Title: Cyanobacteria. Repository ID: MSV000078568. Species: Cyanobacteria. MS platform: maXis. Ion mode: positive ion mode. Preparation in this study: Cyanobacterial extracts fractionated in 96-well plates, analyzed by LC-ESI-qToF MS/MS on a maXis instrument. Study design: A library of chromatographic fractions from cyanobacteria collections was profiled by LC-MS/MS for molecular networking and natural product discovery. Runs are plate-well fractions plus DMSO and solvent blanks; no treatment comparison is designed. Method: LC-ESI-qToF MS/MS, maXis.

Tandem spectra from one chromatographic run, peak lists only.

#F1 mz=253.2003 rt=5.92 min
{"mass": [91.0525, 100.8665, 111.0798, 117.0451, 123.1223, 133.0963, 151.1091, 152.9075, 159.1162, 165.1671, 167.1474, 172.7901, 179.1092, 179.1433, 180.1469, 193.1560, 194.0511, 195.9156, 202.1367, 235.2040, 237.1928, 251.1652], "intensity": [8, 8, 8, 7, 9, 6, 7, 8, 7, 11, 8, 7, 7, 100, 12, 9, 7, 7, 7, 9, 7, 7]}

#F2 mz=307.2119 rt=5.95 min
{"mass": [107.0855, 121.1014, 134.1093, 145.1057, 161.1106, 177.0830, 183.0591, 193.1264, 193.1513, 195.1449, 205.1555, 207.0984, 235.1675, 238.1953, 241.1869, 247.0759, 248.0872, 264.0812, 278.2198, 287.2136, 305.1361, 305.2096], "intensity": [22, 21, 22, 21, 20, 22, 22, 26, 22, 21, 20, 22, 21, 26, 45, 24, 23, 24, 20, 22, 45, 100]}

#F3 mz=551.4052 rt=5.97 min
{"mass": [105.0006, 107.0873, 111.0819, 119.0863, 120.9984, 215.1099, 251.1272, 263.1314, 264.1330, 265.1350, 277.2161, 281.1408, 282.1394, 295.1570, 296.1612, 299.1516, 300.1568, 301.1779, 313.1667, 314.1718, 331.1822, 336.1834], "intensity": [5, 5, 5, 5, 5, 5, 8, 51, 15, 6, 7, 59, 6, 100, 12, 24, 5, 7, 89, 20, 11, 5]}

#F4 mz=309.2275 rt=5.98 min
{"mass": [66.0229, 93.0688, 94.8628, 95.0858, 111.0798, 135.0849, 140.1152, 161.0979, 178.8456, 185.1164, 195.1393, 207.1383, 237.9219, 239.1298, 259.2077, 276.2614, 279.1564, 283.1271, 289.1956, 296.1209, 306.2155, 307.1893], "intensity": [16, 14, 14, 25, 17, 16, 14, 17, 15, 16, 17, 14, 14, 14, 15, 16, 15, 16, 18, 16, 15, 100]}

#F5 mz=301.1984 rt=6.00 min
{"mass": [90.9083, 93.0746, 107.0853, 133.0986, 137.0969, 157.1070, 158.1613, 173.0571, 177.0485, 187.1174, 202.0944, 217.1579, 223.1190, 227.1470, 227.2009, 243.1533, 253.8151, 266.2458, 269.2155, 283.1942, 286.2431, 299.1924], "intensity": [63, 94, 66, 60, 97, 67, 66, 81, 69, 58, 63, 66, 60, 87, 84, 67, 66, 69, 82, 64, 69, 100]}

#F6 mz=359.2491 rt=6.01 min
{"mass": [94.9791, 103.9577, 105.0359, 133.1014, 135.0780, 139.1160, 163.0776, 173.1042, 181.0853, 223.0922, 226.9940, 265.1413, 271.1241, 279.1067, 279.1935, 280.1957, 281.1914, 290.2298, 299.1994, 300.1515, 329.1495, 357.2370], "intensity": [3, 4, 4, 5, 5, 3, 11, 4, 16, 4, 4, 5, 4, 4, 100, 17, 8, 3, 13, 4, 3, 5]}

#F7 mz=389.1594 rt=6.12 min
{"mass": [86.9265, 87.0546, 114.1014, 133.9816, 143.1431, 145.1487, 149.0283, 163.1477, 193.1152, 255.1818, 268.2138, 269.2120, 279.1932, 280.1953, 287.2235, 309.2039, 310.2067, 339.1819, 343.1913, 351.1045, 351.1819, 386.2868], "intensity": [3, 3, 3, 3, 3, 3, 3, 3, 3, 3, 3, 4, 25, 10, 4, 100, 10, 3, 3, 3, 5, 3]}

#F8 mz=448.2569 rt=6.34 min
{"mass": [93.0729, 120.0920, 123.0144, 156.0090, 168.0160, 193.1241, 201.1228, 213.1274, 252.0371, 255.1936, 263.1319, 265.1533, 309.2523, 311.1949, 323.8895, 360.2326, 366.9032, 369.1939, 371.1608, 371.2232, 389.1288, 411.3216], "intensity": [75, 78, 90, 68, 82, 82, 77, 85, 70, 63, 65, 82, 65, 77, 70, 80, 65, 68, 67, 67, 100, 80]}

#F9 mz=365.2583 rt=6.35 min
{"mass": [93.0682, 107.0838, 109.1024, 131.0840, 135.0824, 143.1475, 145.1020, 153.0918, 163.1482, 167.1104, 177.1646, 181.1234, 187.1481, 191.1050, 205.1587, 223.1683, 224.1727, 237.1837, 238.1892, 265.1430, 317.1180, 337.1205], "intensity": [9, 9, 8, 9, 12, 9, 8, 9, 27, 9, 13, 9, 49, 9, 53, 100, 34, 38, 12, 25, 10, 12]}

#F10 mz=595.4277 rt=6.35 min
{"mass": [149.0983, 173.0601, 215.0871, 226.9496, 240.1964, 250.0853, 259.1315, 272.1660, 275.1189, 279.1823, 297.1602, 309.2041, 313.2766, 315.1815, 326.0994, 337.2348, 371.2500, 409.0927, 514.2887, 527.3132, 558.7557, 593.3698], "intensity": [44, 45, 43, 44, 37, 41, 38, 50, 44, 100, 40, 47, 40, 43, 37, 68, 37, 48, 43, 38, 43, 68]}

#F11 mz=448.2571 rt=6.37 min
{"mass": [120.0986, 125.0600, 151.0898, 244.9290, 271.0410, 279.1372, 315.1837, 321.2231, 322.0976, 333.2026, 351.1278, 371.2221, 371.8522, 373.2888, 383.1606, 392.1967, 393.3601, 405.0892, 410.2083, 414.0664, 427.7389, 431.2692], "intensity": [94, 96, 92, 100, 92, 81, 90, 94, 75, 90, 75, 81, 79, 83, 81, 85, 94, 90, 77, 77, 79, 90]}

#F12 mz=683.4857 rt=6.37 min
{"mass": [151.1510, 163.1482, 167.0012, 247.0670, 247.0889, 278.1440, 290.1694, 309.2100, 339.1756, 363.2529, 371.1579, 374.1774, 389.1259, 389.2151, 390.1320, 391.1263, 409.0443, 512.1652, 525.1356, 611.3646, 619.3005, 679.5829], "intensity": [45, 38, 50, 36, 40, 34, 44, 54, 38, 41, 39, 37, 100, 45, 48, 81, 39, 47, 35, 39, 37, 35]}

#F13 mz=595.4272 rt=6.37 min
{"mass": [135.1153, 155.0735, 235.1318, 249.1766, 265.1273, 273.1847, 279.1976, 301.1708, 307.1931, 309.1795, 322.2047, 337.2359, 339.2452, 359.2173, 432.0217, 509.2708, 509.3138, 516.1405, 520.1176, 544.8256, 552.6992, 591.4231], "intensity": [29, 41, 31, 28, 34, 31, 28, 34, 39, 29, 28, 36, 29, 34, 39, 100, 34, 30, 29, 32, 32, 40]}

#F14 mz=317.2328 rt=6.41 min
{"mass": [117.0714, 135.1109, 143.0900, 149.1346, 162.9679, 163.9729, 179.0512, 179.9657, 191.0666, 237.1591, 246.2203, 249.0732, 271.1626, 277.1793, 279.2355, 293.0446, 293.9344, 296.6838, 301.2118, 313.1606, 315.1541, 315.2246], "intensity": [35, 33, 38, 43, 32, 32, 33, 43, 37, 33, 39, 32, 34, 36, 64, 34, 35, 32, 37, 58, 52, 100]}

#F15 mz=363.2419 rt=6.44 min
{"mass": [111.0046, 140.1226, 141.0901, 157.0324, 167.1169, 209.1145, 209.1485, 210.1174, 221.1150, 235.1339, 237.1861, 247.1297, 265.1436, 266.1385, 267.1465, 273.0728, 279.0407, 285.9474, 286.3113, 347.2223, 355.2340, 361.2348], "intensity": [14, 13, 16, 17, 14, 100, 16, 22, 22, 15, 13, 28, 87, 23, 13, 15, 14, 14, 21, 15, 13, 20]}

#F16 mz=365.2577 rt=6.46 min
{"mass": [137.0555, 137.0993, 165.0883, 180.1109, 205.1592, 208.0968, 209.1142, 221.1151, 223.1709, 226.0930, 226.9607, 235.1302, 236.1376, 247.1310, 248.1286, 265.1433, 266.1452, 282.1377, 319.2204, 325.1801, 327.2432, 363.2166], "intensity": [5, 5, 5, 12, 12, 5, 84, 7, 8, 5, 7, 16, 7, 25, 9, 100, 6, 5, 6, 5, 5, 67]}

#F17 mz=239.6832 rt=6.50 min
{"mass": [84.9346, 119.9591, 126.0815, 131.0886, 145.0150, 151.0875, 151.1340, 154.1235, 162.9755, 163.9882, 186.0442, 196.0918, 199.0905, 203.1147, 203.1742, 204.1170, 207.0674, 214.9909, 218.1353, 222.1606, 225.1418, 237.0181], "intensity": [48, 52, 53, 53, 53, 46, 55, 55, 56, 48, 42, 46, 52, 43, 57, 98, 49, 45, 100, 45, 88, 52]}

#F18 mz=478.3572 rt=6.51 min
{"mass": [161.0226, 167.0012, 181.1046, 188.1509, 197.8148, 222.1308, 252.8623, 300.1591, 301.1563, 326.8796, 329.2015, 339.6559, 390.2012, 406.2402, 420.2485, 434.2630, 434.3370, 435.2634, 441.0900, 449.2808, 472.5211, 475.2200], "intensity": [16, 16, 16, 16, 17, 19, 22, 16, 16, 20, 48, 18, 20, 16, 25, 100, 18, 42, 16, 34, 22, 16]}

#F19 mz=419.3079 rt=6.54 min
{"mass": [76.0398, 111.0424, 125.0957, 149.1296, 190.0254, 199.0892, 225.0947, 247.0545, 254.1583, 258.8497, 264.1789, 285.1136, 286.8468, 293.1402, 304.1961, 319.1899, 321.0663, 328.7244, 331.6824, 359.2148, 417.2526, 417.3571], "intensity": [50, 47, 49, 38, 38, 50, 38, 46, 38, 40, 41, 49, 53, 100, 43, 44, 39, 38, 39, 40, 76, 38]}

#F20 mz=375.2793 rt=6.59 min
{"mass": [99.9914, 115.0327, 133.1014, 198.9362, 200.1084, 209.2324, 219.0337, 247.0423, 253.0065, 260.2511, 279.1917, 290.2376, 307.2161, 313.1714, 318.1637, 320.9598, 323.7287, 335.2513, 343.7248, 366.8084, 373.2543, 373.3047], "intensity": [70, 51, 64, 53, 49, 51, 59, 53, 54, 53, 100, 49, 52, 65, 58, 59, 74, 51, 49, 49, 52, 59]}

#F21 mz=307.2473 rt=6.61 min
{"mass": [93.0710, 138.0410, 143.0470, 143.1494, 151.1070, 163.1482, 167.1083, 181.1288, 187.1540, 188.1455, 215.0346, 219.0363, 223.1669, 225.1820, 235.1595, 245.1159, 259.1988, 273.0236, 287.2278, 305.1570, 305.2110, 305.2645], "intensity": [15, 15, 18, 17, 15, 15, 17, 16, 18, 19, 17, 20, 63, 17, 16, 21, 20, 18, 15, 46, 100, 16]}

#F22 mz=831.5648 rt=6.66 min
{"mass": [131.0866, 197.1319, 240.0861, 244.2171, 267.2120, 297.0857, 307.2055, 309.2016, 327.2240, 328.2433, 353.6580, 367.2245, 368.2295, 369.1376, 401.0277, 409.9920, 427.2471, 428.2480, 429.2475, 468.2886, 762.7914, 781.9434], "intensity": [2, 3, 2, 2, 4, 2, 7, 2, 2, 2, 2, 69, 13, 3, 2, 2, 100, 35, 8, 2, 2, 2]}

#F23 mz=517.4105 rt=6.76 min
{"mass": [158.9586, 206.9271, 209.0768, 223.1315, 231.0663, 235.1162, 255.1905, 259.0740, 303.0000, 303.2252, 310.2094, 330.1404, 333.1628, 339.1575, 341.0438, 348.1920, 349.0429, 371.8025, 404.8655, 471.0259, 498.2587, 507.4872], "intensity": [75, 100, 93, 73, 73, 84, 80, 78, 73, 95, 75, 80, 76, 76, 73, 73, 80, 85, 80, 85, 76, 85]}

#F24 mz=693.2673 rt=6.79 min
{"mass": [162.9399, 225.1963, 277.1735, 288.9200, 301.1737, 314.2355, 315.1145, 355.2231, 355.2681, 356.2365, 357.1039, 357.2370, 358.1053, 359.1018, 359.9243, 360.1079, 398.8418, 400.1265, 400.2101, 404.2971, 490.9438, 549.2523], "intensity": [4, 4, 5, 4, 5, 3, 4, 4, 4, 7, 100, 5, 29, 81, 4, 19, 4, 4, 4, 3, 4, 4]}

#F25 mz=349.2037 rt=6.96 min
{"mass": [105.0731, 134.0721, 150.0670, 173.9333, 217.1178, 220.1429, 221.1157, 226.0426, 235.1389, 249.1445, 250.9678, 260.1400, 261.1453, 262.1560, 269.0240, 289.2250, 293.3414, 307.9812, 310.2134, 329.2174, 332.3067, 347.2196], "intensity": [6, 7, 6, 6, 6, 22, 9, 6, 6, 6, 6, 6, 100, 10, 6, 13, 6, 6, 7, 7, 6, 30]}

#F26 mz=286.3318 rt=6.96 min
{"mass": [100.0810, 111.0782, 113.0945, 114.9474, 127.1498, 131.0865, 133.0992, 155.1061, 170.9152, 180.1529, 182.0946, 188.1513, 201.1204, 220.1072, 234.2082, 243.0853, 244.0490, 268.3064, 269.3035, 284.2346, 284.2988, 284.3322], "intensity": [25, 29, 25, 27, 27, 27, 32, 36, 25, 30, 27, 47, 27, 31, 32, 56, 27, 39, 27, 28, 67, 100]}

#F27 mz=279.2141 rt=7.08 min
{"mass": [93.0710, 101.0628, 117.0283, 163.1508, 164.9269, 165.8999, 185.1170, 197.2136, 199.1522, 203.1334, 203.1827, 217.0998, 236.0784, 237.0395, 245.1098, 249.1422, 262.1516, 263.2063, 266.0648, 271.1658, 277.1429, 277.1759], "intensity": [46, 35, 45, 38, 47, 36, 40, 33, 34, 49, 33, 34, 40, 44, 34, 34, 45, 38, 40, 49, 38, 100]}

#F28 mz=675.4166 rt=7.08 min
{"mass": [137.0935, 148.9912, 165.1011, 175.0055, 192.8449, 199.0315, 203.0721, 222.1368, 225.2531, 243.9895, 295.1535, 309.1343, 347.2185, 349.1784, 350.1836, 351.1795, 353.1783, 355.1969, 573.2572, 583.2393, 671.1795, 673.4088], "intensity": [8, 7, 7, 8, 8, 9, 9, 9, 7, 8, 7, 8, 9, 100, 32, 11, 9, 9, 7, 7, 7, 8]}

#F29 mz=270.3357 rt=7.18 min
{"mass": [121.1015, 137.1270, 141.1231, 145.0603, 145.9629, 155.9618, 157.1146, 176.9693, 181.8255, 199.0901, 202.0380, 202.9839, 223.0985, 223.1990, 224.9123, 235.2227, 238.0912, 239.2379, 241.0790, 244.7325, 247.2294, 265.0266], "intensity": [77, 87, 76, 87, 74, 100, 85, 85, 81, 83, 81, 85, 83, 87, 74, 76, 83, 76, 81, 85, 83, 72]}

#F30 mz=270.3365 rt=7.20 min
{"mass": [53.9485, 90.9729, 109.0980, 115.0452, 123.1158, 158.9597, 159.1164, 160.1347, 193.1321, 194.1262, 199.0283, 207.1787, 219.2078, 220.2127, 224.0804, 228.1320, 228.7636, 244.8695, 245.0969], "intensity": [54, 47, 34, 43, 53, 46, 46, 39, 45, 44, 48, 100, 31, 40, 58, 44, 44, 48, 47]}

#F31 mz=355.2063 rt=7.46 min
{"mass": [109.1048, 142.1653, 166.9317, 170.0184, 219.0332, 226.0839, 238.0452, 245.1189, 247.1423, 263.1481, 265.1467, 277.1160, 282.3188, 288.9231, 288.9468, 290.1953, 296.3339, 297.1704, 298.1798, 323.1519, 324.1694, 341.1671], "intensity": [46, 36, 34, 37, 48, 44, 50, 50, 27, 47, 32, 52, 39, 65, 45, 58, 37, 46, 37, 100, 33, 39]}

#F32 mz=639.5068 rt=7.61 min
{"mass": [167.0036, 233.1184, 237.1279, 242.9302, 247.1198, 263.9004, 275.8484, 280.2018, 301.1791, 302.8020, 305.2065, 331.2232, 332.2277, 333.2333, 396.3095, 438.1645, 476.2090, 529.9158, 563.3224, 569.1373, 594.3491, 637.3768], "intensity": [7, 8, 6, 7, 7, 6, 7, 9, 12, 6, 6, 100, 46, 6, 6, 6, 6, 7, 5, 6, 6, 7]}

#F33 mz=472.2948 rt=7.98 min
{"mass": [145.0989, 226.0752, 226.9527, 238.0856, 242.9307, 261.1827, 293.2081, 317.1420, 325.1731, 351.1393, 359.1158, 361.2005, 369.1483, 398.2460, 410.1845, 423.7851, 436.2857, 456.3158, 469.3173], "intensity": [67, 64, 54, 94, 54, 58, 100, 62, 53, 53, 53, 56, 50, 53, 60, 88, 49, 68, 49]}

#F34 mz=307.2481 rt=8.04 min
{"mass": [147.1166, 186.8996, 189.1234, 195.9519, 206.9981, 222.9347, 229.0946, 229.2241, 244.1628, 251.0896, 252.1300, 255.1261, 269.9015, 270.8897, 277.1718, 277.2082, 301.1718, 302.1752, 302.2063, 305.1569, 305.2070, 305.3227], "intensity": [28, 14, 20, 14, 15, 14, 18, 24, 16, 21, 17, 19, 22, 17, 17, 28, 20, 18, 16, 66, 100, 18]}

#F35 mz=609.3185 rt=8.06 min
{"mass": [261.9578, 262.1092, 263.1379, 293.2148, 433.1965, 439.7946, 440.0868, 465.2381, 477.2228, 485.2432, 499.2050, 521.2129, 521.2569, 531.2414, 533.2466, 536.2701, 549.2791, 559.2344, 573.3560, 591.2508, 606.3742, 607.3717], "intensity": [37, 43, 45, 52, 38, 42, 38, 38, 65, 49, 45, 54, 86, 55, 51, 38, 44, 100, 45, 91, 56, 38]}

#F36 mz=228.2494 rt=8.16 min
{"mass": [90.9750, 110.9816, 111.0823, 117.9363, 124.0031, 125.0957, 128.9524, 145.9305, 157.1099, 159.9462, 163.9396, 165.0040, 169.0909, 184.0977, 184.9593, 186.9543, 190.1719, 204.9680, 210.2351, 211.1421, 216.1362, 217.0735], "intensity": [41, 31, 33, 42, 33, 35, 47, 59, 46, 41, 37, 36, 40, 30, 27, 100, 42, 30, 33, 42, 32, 35]}

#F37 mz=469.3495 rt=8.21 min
{"mass": [155.1028, 221.8483, 226.0443, 247.1287, 253.0988, 270.3166, 272.3063, 286.1283, 288.9426, 293.2035, 294.2031, 330.9147, 355.7470, 378.1439, 391.9905, 397.7520, 402.9163, 410.8440, 466.5327, 467.3027, 467.5365, 467.7971], "intensity": [10, 7, 7, 7, 10, 9, 10, 8, 8, 8, 7, 10, 8, 7, 8, 8, 9, 7, 82, 17, 100, 8]}

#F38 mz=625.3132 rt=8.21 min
{"mass": [133.0870, 158.9680, 254.9607, 270.1138, 282.9026, 388.1859, 399.1702, 451.2138, 452.2142, 465.2214, 466.2366, 492.2213, 493.2610, 504.2452, 521.2488, 523.2312, 538.2498, 539.2507, 565.2441, 566.2520, 607.2529, 613.8827], "intensity": [42, 39, 37, 36, 36, 38, 36, 48, 40, 65, 57, 60, 42, 41, 46, 59, 76, 51, 100, 40, 43, 38]}

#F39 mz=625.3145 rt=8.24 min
{"mass": [220.9308, 288.9286, 293.2090, 451.2131, 461.2403, 465.2254, 492.2114, 494.2708, 495.2659, 504.2545, 521.2491, 522.2643, 526.2645, 538.2589, 539.2521, 565.2407, 566.2461, 581.2739, 607.2568, 623.2501, 623.3040, 623.3743], "intensity": [34, 31, 63, 100, 32, 44, 81, 43, 40, 43, 86, 29, 45, 95, 63, 56, 35, 40, 37, 53, 39, 38]}

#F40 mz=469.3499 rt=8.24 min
{"mass": [143.1015, 153.0897, 212.1433, 226.9431, 288.9295, 295.2246, 323.2230, 354.0269, 362.9262, 393.2056, 426.0811, 441.1602, 463.2356, 466.4578, 466.5358, 467.2172, 467.3119, 467.5386, 467.7958], "intensity": [15, 15, 13, 14, 16, 15, 13, 15, 12, 12, 12, 13, 14, 14, 100, 14, 27, 80, 14]}

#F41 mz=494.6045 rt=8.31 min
{"mass": [133.0828, 155.8055, 186.0766, 207.1704, 220.9430, 221.1176, 226.9527, 249.9091, 267.1532, 270.9723, 276.0107, 288.9230, 293.2032, 294.0740, 294.2071, 317.1772, 319.8230, 374.2160, 423.8748, 424.9009, 431.0792, 492.5434], "intensity": [24, 24, 57, 23, 25, 24, 31, 25, 27, 33, 23, 100, 33, 27, 37, 32, 31, 34, 25, 24, 31, 25]}

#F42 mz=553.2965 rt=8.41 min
{"mass": [125.0487, 135.0549, 189.1290, 233.7597, 283.1440, 288.9271, 295.1596, 314.1642, 352.8969, 368.8605, 379.0776, 417.2383, 420.3048, 453.8352, 483.1647, 510.8275, 519.3318, 524.2548, 529.1736, 534.5569, 544.3741, 551.3522], "intensity": [59, 76, 63, 63, 72, 62, 58, 62, 54, 54, 68, 59, 59, 55, 58, 56, 56, 64, 55, 63, 65, 100]}

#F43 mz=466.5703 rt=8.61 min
{"mass": [132.9861, 158.9656, 170.1114, 184.0026, 195.0559, 246.9475, 251.1400, 262.9388, 286.0747, 301.1762, 327.1414, 350.1916, 381.3318, 394.8604, 396.8995, 405.3088, 421.3582, 424.1565, 430.2603, 453.8180, 463.2695, 463.7879], "intensity": [70, 67, 72, 63, 90, 60, 60, 80, 77, 72, 95, 58, 62, 93, 63, 100, 83, 73, 83, 90, 85, 90]}

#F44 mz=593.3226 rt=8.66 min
{"mass": [226.9483, 288.9356, 427.3337, 447.2245, 460.2246, 461.2262, 462.2284, 476.2514, 493.2500, 503.0435, 505.2247, 521.2551, 533.2526, 534.2622, 535.2440, 562.3690, 563.3765, 566.2811, 569.2067, 577.1105, 578.2393, 582.2899], "intensity": [21, 17, 13, 15, 32, 22, 17, 14, 13, 14, 15, 14, 100, 16, 20, 13, 13, 13, 13, 18, 17, 13]}

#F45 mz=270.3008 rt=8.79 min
{"mass": [105.0707, 107.0849, 133.1014, 134.0963, 151.1452, 155.0949, 158.9601, 165.1641, 189.1629, 190.1641, 207.1806, 208.1757, 211.1494, 221.7499, 228.2301, 230.2548, 240.2041, 254.9154], "intensity": [68, 45, 49, 53, 46, 60, 54, 50, 100, 53, 49, 46, 69, 70, 46, 69, 45, 59]}

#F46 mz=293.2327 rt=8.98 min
{"mass": [101.8942, 124.0291, 139.9126, 140.1104, 149.0367, 158.9643, 159.9682, 160.1360, 163.0713, 178.0612, 208.7624, 211.0371, 216.1207, 226.9508, 232.8839, 246.1317, 250.9253, 263.1374, 273.2151, 280.0179, 291.1529, 291.1948], "intensity": [29, 29, 34, 27, 27, 68, 34, 60, 33, 27, 28, 29, 27, 100, 28, 32, 25, 27, 53, 28, 55, 69]}

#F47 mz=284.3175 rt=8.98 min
{"mass": [77.8760, 102.0912, 156.0708, 164.0129, 178.1143, 203.0996, 204.1105, 214.9929, 220.8623, 225.9066, 235.2129, 238.2533, 254.9256, 255.9338, 261.9024, 281.0212, 282.2749], "intensity": [78, 70, 70, 98, 67, 63, 73, 71, 63, 76, 70, 60, 60, 100, 57, 57, 63]}

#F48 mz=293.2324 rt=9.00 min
{"mass": [95.9960, 158.9616, 160.1301, 198.9912, 200.8652, 208.8772, 215.0365, 219.1649, 222.9640, 226.9519, 252.9118, 265.1489, 273.2197, 291.1079, 291.1486, 291.1896, 291.2267], "intensity": [76, 56, 63, 81, 57, 51, 55, 52, 49, 100, 63, 63, 63, 49, 75, 48, 49]}

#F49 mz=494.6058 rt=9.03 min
{"mass": [90.9799, 111.1170, 184.8897, 226.9544, 242.1260, 242.2871, 242.8481, 253.2150, 285.2762, 288.9230, 294.9358, 314.8259, 334.6802, 356.9101, 371.3201, 414.6832, 428.2422, 452.7736, 459.2992, 485.8209, 491.3544, 492.5947], "intensity": [24, 25, 32, 100, 26, 37, 30, 25, 26, 65, 45, 25, 25, 52, 28, 23, 25, 30, 26, 25, 26, 25]}

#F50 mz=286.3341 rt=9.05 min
{"mass": [89.0823, 99.0613, 100.1218, 126.8614, 155.1046, 156.1099, 174.0969, 207.1696, 210.8975, 220.8851, 220.9328, 220.9620, 240.7314, 243.2358, 259.2032, 261.8885, 268.3043, 269.1095, 274.2394, 282.7307, 284.2552, 284.2956], "intensity": [7, 7, 6, 5, 5, 6, 6, 5, 5, 5, 11, 6, 6, 6, 7, 7, 9, 6, 6, 5, 5, 100]}

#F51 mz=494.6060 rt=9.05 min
{"mass": [133.0864, 145.1121, 149.1406, 151.0324, 220.9295, 226.9503, 288.9240, 301.1779, 356.9119, 382.8274, 415.2425, 426.7196, 450.3250, 463.7770, 464.2614, 490.8691, 491.2660, 492.5486], "intensity": [33, 32, 48, 34, 38, 100, 68, 34, 29, 39, 32, 38, 36, 48, 44, 31, 33, 35]}

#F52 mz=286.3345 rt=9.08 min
{"mass": [107.0826, 114.9761, 128.0836, 136.9409, 137.1342, 144.1046, 147.1158, 179.1428, 189.1662, 190.1665, 202.8719, 206.1960, 207.1716, 218.9432, 220.9356, 235.1569, 238.9408, 242.1816, 260.9200, 268.3023, 284.2938, 284.3269], "intensity": [9, 12, 11, 11, 13, 9, 10, 12, 10, 13, 11, 9, 8, 9, 29, 12, 10, 8, 10, 9, 100, 24]}

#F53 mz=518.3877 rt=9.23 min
{"mass": [135.1213, 148.0345, 208.0692, 226.9509, 246.8525, 251.1262, 263.1687, 270.3106, 276.0787, 314.2048, 323.2212, 344.1646, 360.3168, 381.2981, 382.8361, 385.2689, 422.2140, 436.9672, 500.3306, 515.3525, 516.7925], "intensity": [68, 71, 69, 68, 61, 61, 74, 60, 100, 94, 56, 61, 63, 42, 73, 58, 77, 68, 39, 92, 81]}

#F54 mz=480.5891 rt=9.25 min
{"mass": [140.0712, 140.9712, 167.9996, 169.0703, 212.1048, 221.1489, 242.2844, 244.9868, 256.2964, 318.1436, 323.1967, 371.1698, 387.2172, 415.2798, 441.1251, 444.1606, 477.3888], "intensity": [79, 89, 81, 94, 77, 100, 77, 96, 94, 83, 77, 85, 83, 77, 87, 77, 89]}

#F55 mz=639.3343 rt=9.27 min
{"mass": [237.1426, 251.2689, 362.9367, 422.2491, 451.2161, 466.2380, 477.2635, 492.2142, 493.2508, 503.2475, 507.2793, 533.2660, 535.2709, 536.2765, 550.2763, 551.2730, 552.2706, 553.2802, 561.2549, 579.2612, 580.2722, 621.2862], "intensity": [22, 22, 30, 35, 30, 39, 27, 43, 32, 49, 37, 27, 100, 31, 22, 32, 59, 49, 30, 47, 24, 23]}

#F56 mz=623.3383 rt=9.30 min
{"mass": [421.2361, 422.2466, 478.2360, 485.2312, 486.2075, 486.2381, 500.2173, 503.2437, 507.2351, 517.2244, 535.2729, 536.2836, 545.2565, 546.2582, 547.2660, 563.2651, 564.2702, 573.2455, 574.2530, 578.2795, 605.2742, 606.2769], "intensity": [15, 13, 11, 15, 18, 20, 11, 20, 14, 17, 17, 13, 100, 45, 15, 16, 27, 42, 27, 13, 39, 17]}

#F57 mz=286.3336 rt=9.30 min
{"mass": [102.0911, 156.0929, 183.0747, 184.8805, 201.0738, 279.8278, 284.2924], "intensity": [30, 29, 35, 36, 37, 33, 100]}

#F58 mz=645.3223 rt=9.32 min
{"mass": [226.9525, 229.2808, 246.2376, 247.1597, 304.2015, 315.1340, 360.8770, 377.3079, 424.9000, 440.8706, 442.7822, 462.1470, 481.1882, 510.8665, 569.2303, 595.2789, 601.2659, 605.2640, 611.3058, 613.2358, 635.4921, 643.4136], "intensity": [100, 31, 30, 37, 36, 31, 34, 37, 32, 30, 32, 31, 30, 30, 31, 28, 28, 30, 38, 33, 28, 37]}

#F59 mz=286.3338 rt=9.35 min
{"mass": [111.1173, 123.1132, 124.9616, 143.1463, 152.0790, 156.8922, 172.1834, 194.9971, 197.0757, 202.0232, 208.7938, 220.9336, 236.0038, 244.2649, 245.1210, 251.8969, 268.3042, 282.8253, 284.2957, 284.3304], "intensity": [21, 17, 16, 18, 24, 16, 21, 16, 19, 19, 15, 22, 18, 16, 18, 22, 36, 16, 100, 20]}

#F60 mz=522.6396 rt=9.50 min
{"mass": [128.9560, 129.9855, 180.8231, 184.8864, 208.1707, 216.9262, 226.9490, 235.1399, 265.8692, 270.3194, 288.9149, 304.8898, 358.3683, 389.2809, 442.4859, 464.5425, 492.5353, 494.2769, 516.9760, 520.3071, 520.5829, 520.8291], "intensity": [79, 72, 62, 86, 57, 74, 64, 62, 62, 96, 65, 57, 61, 72, 62, 62, 65, 71, 69, 61, 100, 67]}

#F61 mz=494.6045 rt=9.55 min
{"mass": [136.0606, 158.9633, 226.9537, 252.8999, 260.1957, 271.3159, 288.9265, 289.9385, 343.1816, 359.1451, 362.9214, 373.3075, 381.3128, 451.3081, 453.3343, 453.7964, 460.2724, 471.7903, 473.7974, 475.3841, 491.3755, 492.5553], "intensity": [34, 35, 88, 42, 30, 35, 100, 35, 29, 26, 54, 39, 30, 34, 36, 35, 30, 22, 30, 36, 25, 27]}

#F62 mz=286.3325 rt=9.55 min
{"mass": [106.0971, 117.0730, 219.8289, 233.1852, 283.8243, 284.2955, 284.3253], "intensity": [36, 30, 34, 38, 53, 100, 51]}

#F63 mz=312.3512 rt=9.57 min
{"mass": [72.0147, 155.9270, 300.8383, 310.1314, 310.3192], "intensity": [100, 88, 92, 68, 86]}
